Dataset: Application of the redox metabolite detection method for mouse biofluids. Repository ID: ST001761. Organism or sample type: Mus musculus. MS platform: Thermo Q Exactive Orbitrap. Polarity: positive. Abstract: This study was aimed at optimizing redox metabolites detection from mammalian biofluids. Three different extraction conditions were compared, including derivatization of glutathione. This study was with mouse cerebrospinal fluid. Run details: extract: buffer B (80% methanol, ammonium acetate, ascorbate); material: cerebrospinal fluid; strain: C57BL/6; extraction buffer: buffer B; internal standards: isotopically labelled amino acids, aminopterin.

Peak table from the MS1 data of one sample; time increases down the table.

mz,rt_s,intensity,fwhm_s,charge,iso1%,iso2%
305.302,230,2.6e4,9,-,-,-
838.781,232,4.3e4,140,-,-,-
766.689,232,3.4e4,128,-,-,-
440.139,232,3.1e4,20,-,-,-
782.720,232,3.0e4,36,-,-,-
657.584,232,2.9e4,84,-,-,-
880.825,233,3.3e4,91,-,-,-
346.996,233,2.8e4,12,-,-,-
153.127,233,2.4e4,15,-,-,-
416.214,233,2.1e4,14,-,-,-
303.082,235,3.0e4,14,-,-,-
835.755,235,2.3e4,15,-,-,-
275.164,235,1.9e4,12,-,-,-
358.201,236,3.6e4,164,-,-,-
337.143,236,3.3e4,95,-,-,-
196.126,236,2.4e4,12,-,-,-
177.112,236,2.2e4,17,-,-,-
466.410,236,2.1e4,14,-,-,-
155.118,236,2.1e4,17,-,-,-
290.948,238,3.2e4,17,-,-,-
131.086,238,2.8e4,23,-,-,-
346.310,238,2.5e4,32,-,-,-
168.138,238,2.3e4,44,-,-,-
658.508,238,2.3e4,9,-,-,-
243.097,239,5.2e4,41,-,-,-
164.956,239,3.1e4,23,-,-,-
483.408,239,3.0e4,29,-,-,-
740.674,239,2.8e4,65,-,-,-
338.341,239,2.7e4,45,-,-,-
236.113,239,2.6e4,53,-,-,-
898.781,239,2.0e4,14,-,-,-
144.065,241,3.3e4,145,-,-,-
332.005,241,2.8e4,68,-,-,-
174.076,241,2.5e4,14,-,-,-
284.294,241,1.9e4,12,-,-,-
712.643,242,4.1e4,122,-,-,-
296.035,242,3.1e4,21,-,-,-
329.159,242,2.5e4,21,-,-,-
248.076,242,2.2e4,12,-,-,-
293.195,242,2.0e4,12,-,-,-
